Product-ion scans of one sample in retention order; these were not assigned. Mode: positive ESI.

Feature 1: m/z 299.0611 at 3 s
#mass/charge	INTENSITY
285.0279	10000
268.9963	3833
283.0490	1937
91.0578	1930
73.0473	1490
227.0391	861
267.0170	735
93.0546	721
299.0620	577
75.0441	462
159.0147	318
267.9983	304

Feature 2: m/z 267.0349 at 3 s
#mass/charge	INTENSITY
91.0577	10000
73.0473	6208
228.9999	3910
252.9827	2212
267.0335	2048
227.0217	928
188.1365	829
248.9861	787
83.9748	742
144.8688	675

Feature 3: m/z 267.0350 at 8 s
#mass/charge	INTENSITY
91.0577	10000
73.0473	6628
229.0017	3520
265.0202	1750
252.9830	1508
267.0322	1206
227.0221	931
114.0732	826
50.9629	718
119.0021	692
106.9438	656

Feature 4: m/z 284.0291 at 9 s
#mass/charge	INTENSITY
269.9782	10000
269.9997	7017
223.0772	6890
91.0578	4753
73.0472	3030
225.0315	2524

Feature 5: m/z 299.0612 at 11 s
#mass/charge	INTENSITY
285.0276	10000
268.9968	3223
91.0579	2644
283.0489	2086
73.0475	1510
227.0405	859
299.0606	690
93.0544	675
223.0691	597
225.0423	464
267.0196	435
223.0922	393
158.1657	348
201.9045	313
118.1310	302
75.0439	295

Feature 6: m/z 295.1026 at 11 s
#mass/charge	INTENSITY
283.0300	10000
266.9986	3958
91.0577	3108
281.0504	2013
73.0473	1809
225.0426	1373
265.0192	590
227.0407	220

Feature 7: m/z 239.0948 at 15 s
#mass/charge	INTENSITY
164.9843	10000
223.0824	1234
191.0005	1017
72.9378	963
178.9949	886
206.9941	856
106.8532	835
239.0928	828
116.9631	793
57.0705	614
172.9139	598
108.0471	561

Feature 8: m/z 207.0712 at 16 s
#mass/charge	INTENSITY
133.0345	10000
207.0711	7734
159.0502	5005
151.0450	3896
177.0606	2415
103.0243	1654
189.0606	933
171.0505	815
164.9842	702
121.0345	677
129.0396	648
115.0241	558
141.0396	352
147.0502	285
189.1010	278
156.0502	273
179.0931	261

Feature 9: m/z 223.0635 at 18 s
#mass/charge	INTENSITY
149.0120	10000
131.0014	3081
167.0224	2410
56.9654	1788
223.0636	1545
91.0579	806
209.0113	598
100.9911	575
207.0318	555
73.0473	458
172.0281	377
119.0015	323
98.9755	300
112.9911	295
116.9861	223

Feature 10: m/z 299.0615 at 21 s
#mass/charge	INTENSITY
299.0629	10000
285.0293	5371
136.0618	3665
137.0650	2195
283.0302	1858
91.0578	1227
268.9972	1093
223.0715	956
221.2676	854
73.0468	714
114.9531	676
61.0112	604

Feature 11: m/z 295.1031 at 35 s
#mass/charge	INTENSITY
283.0299	10000
266.9987	4321
91.0576	2817
281.0497	2334
73.0472	1715
225.0414	1323
265.0195	609
223.0785	332
268.9772	226

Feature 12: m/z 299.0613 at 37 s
#mass/charge	INTENSITY
136.0617	10000
299.0618	8716
137.0664	4863
285.0276	3154
283.0273	1858
268.9957	1218
221.2474	1175
91.0574	1118
61.0111	981
73.0474	522
281.0544	484
262.2748	356
115.0366	329

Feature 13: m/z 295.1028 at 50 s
#mass/charge	INTENSITY
283.0301	10000
266.9990	3806
91.0577	2656
281.0514	2103
73.0473	1881
225.0426	1399
265.0204	578
271.0723	359
223.0936	291
127.1301	229

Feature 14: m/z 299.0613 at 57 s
#mass/charge	INTENSITY
299.0613	10000
285.0272	3809
283.0266	1930
268.9955	1388
91.0577	1220
221.2406	656
73.0471	646
223.0823	629
221.2744	526
76.9668	498
189.2276	428
112.8651	402
148.1274	394
284.0341	386

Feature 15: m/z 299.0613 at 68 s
#mass/charge	INTENSITY
299.0616	10000
285.0283	3142
283.0308	1648
268.9964	1378
91.0579	925
221.2435	859
281.0517	734
73.0474	702
125.1610	392
281.7102	390
99.9065	370
128.9360	366
99.0531	344

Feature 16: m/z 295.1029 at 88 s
#mass/charge	INTENSITY
283.0301	10000
266.9988	3330
91.0577	2832
281.0502	1974
73.0473	1265
225.0418	1204
265.0199	591
221.2780	260
223.0885	251
285.0114	245
98.8690	225
148.0480	208

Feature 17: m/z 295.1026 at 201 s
#mass/charge	INTENSITY
283.0301	10000
266.9986	3098
91.0577	2505
281.0508	1525
73.0473	1472
223.0791	1025
225.0420	979
265.0206	937
223.1021	590
113.9016	455
266.0262	451
147.8796	417

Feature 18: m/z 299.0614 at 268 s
#mass/charge	INTENSITY
221.2552	10000
285.0284	9165
181.0129	9114
74.0969	5421
63.0885	3155
123.9854	3029
167.0031	2885
99.9706	2714
273.2359	2606
98.8683	2604
134.0812	2561

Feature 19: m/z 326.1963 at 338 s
#mass/charge	INTENSITY
171.0139	10000
237.0970	4844
303.1804	2605
155.0187	2365
221.1017	1121
153.0036	1113
223.1060	608
188.1040	435
219.0865	389
256.8396	336
52.0288	326
197.9043	314
91.1176	294
70.9452	287
75.9495	251

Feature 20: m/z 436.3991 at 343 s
#mass/charge	INTENSITY
74.0969	10000
219.8333	1124
57.0705	1024
303.3372	260
331.2081	241
314.7907	235

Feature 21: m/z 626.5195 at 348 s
#mass/charge	INTENSITY
74.0969	10000
57.0706	1121
303.3304	465
133.0854	453
441.9822	315
139.8479	293
347.9473	266
58.0864	265

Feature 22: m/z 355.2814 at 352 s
#mass/charge	INTENSITY
355.2816	10000
91.0576	3809
285.0099	1942
73.0472	1121
95.0157	770
79.0214	620
117.0732	497
270.1290	457
93.0368	426
63.9735	409
75.8730	350

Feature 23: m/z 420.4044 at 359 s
#mass/charge	INTENSITY
74.0970	10000
219.8008	1793
57.0704	1243
71.0861	1106
149.0228	878
219.7737	618
303.3410	571
150.0262	464
347.3496	450
303.3037	420
214.0470	415
291.2195	405
72.0459	365

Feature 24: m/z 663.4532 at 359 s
#mass/charge	INTENSITY
495.2650	10000
439.2030	6055
383.1391	4878
551.3276	3669
327.0781	3608
57.0705	2032
223.1399	1045
549.8218	657
133.0650	536
101.0121	468

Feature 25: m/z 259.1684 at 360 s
#mass/charge	INTENSITY
74.0970	10000
220.0060	1098
57.0704	1016

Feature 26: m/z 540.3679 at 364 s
#mass/charge	INTENSITY
74.0970	10000
133.1011	1346
57.0704	1218
303.3428	652
303.3063	551
69.0703	429
278.1654	303

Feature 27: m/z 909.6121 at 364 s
#mass/charge	INTENSITY
124.0870	10000
247.1665	1274
303.3192	552
732.1432	438
697.7831	375
342.9763	318
405.3895	313

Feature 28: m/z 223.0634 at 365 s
#mass/charge	INTENSITY
223.0631	10000
91.0576	4976
209.0125	3496
75.8865	2460

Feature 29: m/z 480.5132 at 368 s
#mass/charge	INTENSITY
480.5094	10000
256.2634	1552
223.1384	1183
57.0706	885
431.2354	674
303.3273	608

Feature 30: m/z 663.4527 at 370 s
#mass/charge	INTENSITY
495.2650	10000
439.2027	6392
383.1401	4539
551.3276	3782
327.0775	3623
57.0705	2172
607.3902	786
55.0279	356
251.0467	324

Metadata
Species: Pseudomonas donghuensis
Instrument: Q Exactive HF
Run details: genotype: wild type; strain: SVBP6
Study: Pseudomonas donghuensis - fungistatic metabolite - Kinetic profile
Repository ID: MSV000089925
